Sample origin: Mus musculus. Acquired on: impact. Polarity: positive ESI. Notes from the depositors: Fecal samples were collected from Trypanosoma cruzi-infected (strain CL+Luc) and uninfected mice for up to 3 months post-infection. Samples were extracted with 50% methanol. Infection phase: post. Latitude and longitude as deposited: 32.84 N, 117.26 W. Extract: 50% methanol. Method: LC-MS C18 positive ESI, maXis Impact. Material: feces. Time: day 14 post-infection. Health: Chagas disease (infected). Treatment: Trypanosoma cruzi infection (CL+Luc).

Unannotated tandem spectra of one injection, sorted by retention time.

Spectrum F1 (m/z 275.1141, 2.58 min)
Intense (over 50%): [234.9566, 275.1147]
Moderate (15 to 50%): [156.0884, 184.0803, 216.9457, 217.1100, 252.9672]
Faint (up to 15%): [72.0902, 86.1031, 108.0617, 110.0767, 120.0899, 131.0650, 144.0869, 167.0746, 168.0862, 169.0821, 198.9344, 202.0925, 204.0810, 215.0848, 220.1728, 230.0616, 235.9477, 236.9589, 238.1885, 248.0740, 256.1938]

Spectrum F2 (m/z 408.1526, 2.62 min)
Intense (over 50%): [151.0444, 179.0395]
Moderate (15 to 50%): [132.0507, 134.0662, 136.0825, 150.0614, 178.0554, 182.0504, 196.0663, 238.0766]
Faint (up to 15%): [86.1040, 117.1102, 120.0878, 122.0669, 134.0441, 135.0515, 136.0475, 138.0616, 140.0758, 160.0454, 161.0297, 162.0620, 180.0441, 214.0737, 220.0666, 228.1402, 256.0890, 358.1157]

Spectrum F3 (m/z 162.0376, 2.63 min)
Intense (over 50%): [116.0562, 144.0508]
Moderate (15 to 50%): [89.0457, 134.0660]
Faint (up to 15%): [79.0613, 80.0577, 90.0492, 91.0620, 104.0561, 105.0501, 106.0720, 107.0549, 117.0382, 117.0613, 118.0358, 128.0313, 133.0581, 143.0425, 145.0542, 146.0654, 148.0148, 154.0451]

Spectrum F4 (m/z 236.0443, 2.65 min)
Intense (over 50%): [162.0608]
Moderate (15 to 50%): [144.0507]
Faint (up to 15%): [106.0717, 116.0561, 117.0596, 133.0573, 134.0664, 146.0663, 148.0444, 161.0527, 163.0640, 172.0110, 174.0285, 176.0777, 178.0559, 190.0225, 190.0544, 192.0374, 202.0239, 208.0078, 208.0322, 208.0652, 210.0494, 217.9929, 218.0159, 220.0320, 221.0364, 228.0601]

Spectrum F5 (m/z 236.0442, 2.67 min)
Intense (over 50%): [162.0608]
Moderate (15 to 50%): [144.0506, 210.0490]
Faint (up to 15%): [91.0622, 116.0564, 119.0541, 133.0577, 134.0667, 136.0815, 146.0672, 148.0460, 160.0829, 161.0535, 163.0642, 164.0730, 165.0184, 174.0279, 178.0560, 190.0233, 190.0553, 192.0400, 202.0232, 208.0305, 208.0655, 218.0168, 220.0340, 228.0594, 233.9908]

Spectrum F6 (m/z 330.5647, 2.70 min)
Intense (over 50%): [162.0608]
Moderate (15 to 50%): [264.0224, 282.0328]
Faint (up to 15%): [134.0667, 144.0507, 163.0643, 174.0284, 190.0553, 192.0383, 202.0228, 208.0652, 210.0490, 218.0174, 220.0331, 228.0592, 236.0279, 238.0434, 246.0123, 254.0379, 256.0533, 283.0355, 300.0429]

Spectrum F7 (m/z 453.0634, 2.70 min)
Intense (over 50%): [282.0326]
Moderate (15 to 50%): [162.0612, 246.0138, 256.0551, 264.0215]
Faint (up to 15%): [129.1086, 163.0640, 190.0545, 202.0237, 208.0644, 210.0488, 220.0318, 228.0598, 230.0484, 238.0433, 243.1235, 247.0736, 254.0401, 257.0558, 265.0261, 273.0269, 283.0352, 300.0431, 453.0643]

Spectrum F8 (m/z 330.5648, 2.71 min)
Intense (over 50%): [162.0610]
Moderate (15 to 50%): [264.0226, 282.0328]
Faint (up to 15%): [134.0665, 144.0505, 163.0647, 174.0286, 190.0554, 192.0388, 202.0230, 208.0653, 210.0490, 218.0174, 220.0337, 228.0585, 236.0291, 238.0437, 246.0120, 254.0384, 256.0530, 283.0359, 300.0425]

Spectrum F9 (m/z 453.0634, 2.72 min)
Intense (over 50%): [282.0329]
Moderate (15 to 50%): [162.0614, 256.0533, 264.0220, 300.0418]
Faint (up to 15%): [110.0764, 120.0875, 129.1084, 163.0638, 190.0570, 202.0233, 208.0650, 210.0502, 220.0323, 228.0603, 230.0465, 236.0292, 238.0431, 240.0397, 243.1242, 246.0142, 254.0396, 265.0239, 273.0269, 283.0345, 284.0327, 411.0765, 453.0622]

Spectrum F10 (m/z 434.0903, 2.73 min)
Intense (over 50%): [162.0610, 230.0473]
Moderate (15 to 50%): [208.0656, 264.0230, 282.0328]
Faint (up to 15%): [163.0651, 190.0553, 191.0580, 202.0222, 209.0680, 210.0497, 220.0335, 227.0941, 229.1606, 231.0505, 236.0434, 238.0432, 246.0130, 256.0533, 265.0270, 283.0367, 300.0434]

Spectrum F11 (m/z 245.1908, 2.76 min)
Intense (over 50%): [86.1044, 162.0607]
Moderate (15 to 50%): [144.0502, 202.0243, 210.0493, 220.0336, 238.0438]
Faint (up to 15%): [69.0795, 84.0887, 87.1071, 104.0576, 116.0568, 132.1094, 134.0664, 136.0845, 160.0447, 163.0646, 172.0106, 174.0278, 188.0408, 190.0240, 192.0385, 200.0090, 206.0494, 208.0332, 218.0191, 228.0599, 236.0265]

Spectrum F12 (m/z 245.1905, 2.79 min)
Intense (over 50%): [86.1038, 162.0613]
Moderate (15 to 50%): [192.0381, 210.0482, 220.0331, 238.0433]
Faint (up to 15%): [69.0790, 84.0890, 85.0353, 87.1072, 104.0571, 110.0767, 116.0574, 123.1241, 129.1093, 134.0650, 144.0510, 146.0665, 163.0647, 174.0279, 174.0608, 188.0406, 202.0233, 208.0326, 218.0193, 228.0603, 230.0884, 236.0286]

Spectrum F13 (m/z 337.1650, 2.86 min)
Intense (over 50%): [234.1289]
Moderate (15 to 50%): [162.0614]
Faint (up to 15%): [70.0743, 84.0518, 84.0873, 86.0432, 86.1050, 107.0562, 110.0787, 116.0772, 120.0878, 126.0981, 129.1052, 130.0731, 130.0918, 136.0821, 146.0687, 147.0580, 156.0859, 161.1021, 164.0731, 167.0988, 176.0762, 181.0995, 206.1193, 235.1299, 282.0307, 295.0997]

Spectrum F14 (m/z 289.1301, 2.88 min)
Intense (over 50%): [217.1097, 289.1305]
Moderate (15 to 50%): [84.0878, 116.0777, 120.0877, 129.1089, 238.0459, 256.0544, 282.0324]
Faint (up to 15%): [72.0866, 86.1030, 91.0616, 110.0783, 130.0734, 131.0948, 136.0812, 143.1241, 147.0490, 156.0841, 162.0573, 174.0601, 192.0410, 202.0259, 210.0506, 211.0924, 218.0142, 218.1091, 220.0336]

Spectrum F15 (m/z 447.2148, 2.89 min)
Intense (over 50%): [177.0603]
Moderate (15 to 50%): [145.0344]
Faint (up to 15%): [84.0879, 86.1041, 110.0771, 116.0761, 117.0390, 120.0876, 129.1082, 130.0935, 136.0828, 146.0387, 147.1183, 148.0587, 149.0654, 162.0609, 163.0434, 175.0447, 176.0473, 178.0634, 179.0727, 187.1128, 189.0945, 201.1279, 251.1424, 311.0945, 312.0953, 359.1147]

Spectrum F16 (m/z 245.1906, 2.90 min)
Intense (over 50%): [86.1047, 102.0986]
Moderate (15 to 50%): [81.0763, 84.0894, 110.0784, 123.1224, 155.1222]
Faint (up to 15%): [91.0608, 99.0517, 112.1203, 117.0782, 120.0881, 121.0361, 128.1124, 129.1090, 130.0706, 146.0697, 147.1016, 159.0972, 162.0602, 164.0728, 168.0398, 178.0861, 183.0996, 184.1743, 190.0810, 209.1018, 210.0486]

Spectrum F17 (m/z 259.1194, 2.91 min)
Intense (over 50%): [120.0871]
Moderate (15 to 50%): [70.0736, 84.0886, 103.0615, 110.0782, 116.0774, 187.1023, 234.9577, 259.1176]
Faint (up to 15%): [105.0774, 107.0943, 129.0737, 129.1080, 131.0911, 147.1206, 151.0133, 161.1386, 165.0708, 170.0685, 170.1022, 188.0772, 203.0657, 216.9449, 221.1817, 225.0950, 239.1857, 254.0400, 257.2004]

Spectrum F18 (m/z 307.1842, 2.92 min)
Intense (over 50%): [70.0735, 112.0943, 203.0394, 221.0496]
Moderate (15 to 50%): [84.0882, 86.1045, 110.0783, 129.1065, 130.0729, 137.0666, 170.1016, 175.1252, 272.1768, 305.1593, 307.1820]
Faint (up to 15%): [120.0863, 128.0758, 130.0939, 140.0884, 146.0346, 146.0655, 150.0621, 156.0886, 162.0610, 168.0871, 175.0438, 188.0740, 264.1746]

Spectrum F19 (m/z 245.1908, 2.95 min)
Intense (over 50%): [86.1042]
Moderate (15 to 50%): [84.0889, 102.0983]
Faint (up to 15%): [69.0793, 70.0754, 79.0631, 81.0783, 87.1077, 103.0613, 105.0767, 107.0555, 110.0786, 112.1183, 113.0783, 123.1232, 128.1135, 129.1077, 130.0938, 132.0511, 132.1099, 140.0575, 155.1231, 165.0761, 178.0838, 194.0781, 202.0789, 209.0997, 237.0957]

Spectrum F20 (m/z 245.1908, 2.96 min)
Intense (over 50%): [86.1043]
Moderate (15 to 50%): [102.0979]
Faint (up to 15%): [69.0785, 70.0711, 81.0768, 84.0889, 87.1071, 110.0781, 112.1189, 115.0604, 123.1228, 129.1099, 130.0923, 131.0561, 131.0907, 132.1071, 140.0589, 155.1246, 162.0625, 165.0766, 166.0789, 178.0833, 194.0769, 202.0844, 209.1030]

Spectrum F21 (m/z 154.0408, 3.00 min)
Intense (over 50%): [128.0563, 146.0666]
Moderate (15 to 50%): [129.0526]
Faint (up to 15%): [116.0533, 117.0633, 130.0707, 133.0604, 145.0598, 147.0684]

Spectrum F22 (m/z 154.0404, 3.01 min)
Intense (over 50%): [128.0559, 146.0662]
Moderate (15 to 50%): [129.0501, 145.0578]
Faint (up to 15%): [56.9754, 116.0583, 117.0626, 119.0570, 130.0696, 148.0116, 154.0441]

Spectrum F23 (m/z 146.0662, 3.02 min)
Intense (over 50%): [128.0559]
Moderate (15 to 50%): [129.0524, 146.0671]
Faint (up to 15%): [77.0466, 91.0616, 95.0567, 97.0161, 101.0460, 102.0444, 105.0515, 117.0634, 118.0699, 130.0467, 130.0686, 132.0507]

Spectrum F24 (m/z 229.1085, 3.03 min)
Intense (over 50%): [146.0657, 183.0969, 220.0335]
Moderate (15 to 50%): [128.0541, 158.1033, 184.0115, 202.0228, 229.1060]
Faint (up to 15%): [84.0872, 93.0771, 110.0764, 115.0596, 118.0723, 142.0705, 143.0801, 144.0491, 145.1067, 157.0935, 159.0960, 161.0290, 162.0634, 168.0822, 174.9901, 182.0889, 184.1009, 186.0269, 221.0384, 222.0466]

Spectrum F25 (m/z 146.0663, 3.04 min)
Intense (over 50%): [128.0561]
Moderate (15 to 50%): [91.0615, 129.0549, 146.0664]
Faint (up to 15%): [77.0469, 95.0553, 101.0459, 103.0609, 105.0516, 117.0639, 118.0711, 119.0540, 130.0483, 130.0695, 132.0504]

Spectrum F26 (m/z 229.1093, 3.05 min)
Intense (over 50%): [146.0661]
Moderate (15 to 50%): [128.0562, 202.0239, 220.0333]
Faint (up to 15%): [84.0891, 103.0629, 118.0716, 120.0889, 122.0655, 123.0501, 130.0719, 132.0509, 143.0786, 147.0702, 161.0660, 162.0614, 174.0292, 183.0969, 184.0114, 184.0981, 186.0260, 192.0390, 194.0557, 204.0406, 210.0482, 221.0377, 222.0510, 229.1097]

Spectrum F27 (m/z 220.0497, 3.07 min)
Intense (over 50%): [146.0661]
Moderate (15 to 50%): [128.0561, 156.0623, 160.0290, 162.0620, 174.0249, 202.0246]
Faint (up to 15%): [81.0776, 84.0889, 105.0506, 110.0786, 116.0575, 120.0905, 129.0504, 130.0742, 132.0480, 144.0509, 147.0742, 157.0661, 161.0281, 162.0271, 169.0298, 178.0549, 183.0306, 184.0094, 192.0362, 203.0260, 204.0408]

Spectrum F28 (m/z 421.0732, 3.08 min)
Intense (over 50%): [266.0377]
Moderate (15 to 50%): [120.0878, 146.0654, 204.0379, 214.0537, 230.0193, 230.0471, 240.0611, 248.0269, 276.1993, 284.0482, 339.2314]
Faint (up to 15%): [84.0884, 110.0791, 116.0776, 129.1073, 136.0811, 159.0864, 162.0596, 202.0241, 222.0490, 238.0440, 267.0443, 273.0672, 275.2135, 321.2216, 419.2497, 421.0756]

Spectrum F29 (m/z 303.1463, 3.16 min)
Intense (over 50%): [159.0976]
Moderate (15 to 50%): [132.0870, 170.0662, 231.1250, 303.1451]
Faint (up to 15%): [70.0739, 114.0613, 115.0616, 116.0773, 117.0639, 120.0878, 125.0772, 130.0718, 133.0897, 142.0711, 144.0866, 160.1002, 171.0804, 186.1092, 196.1765, 232.1286, 257.1299, 285.1262]

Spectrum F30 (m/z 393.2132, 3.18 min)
Intense (over 50%): [393.2128]
Faint (up to 15%): [70.0740, 72.0893, 84.0891, 86.1031, 110.0780, 120.0881, 129.1076, 130.0708, 130.0925, 136.0827, 146.0646, 147.1211, 159.0884, 165.0589, 167.0963, 173.1350, 182.0880, 185.1693, 216.0933, 217.0960, 230.1072, 240.0909, 241.1442, 243.0931, 276.1390, 300.1103, 391.1859]
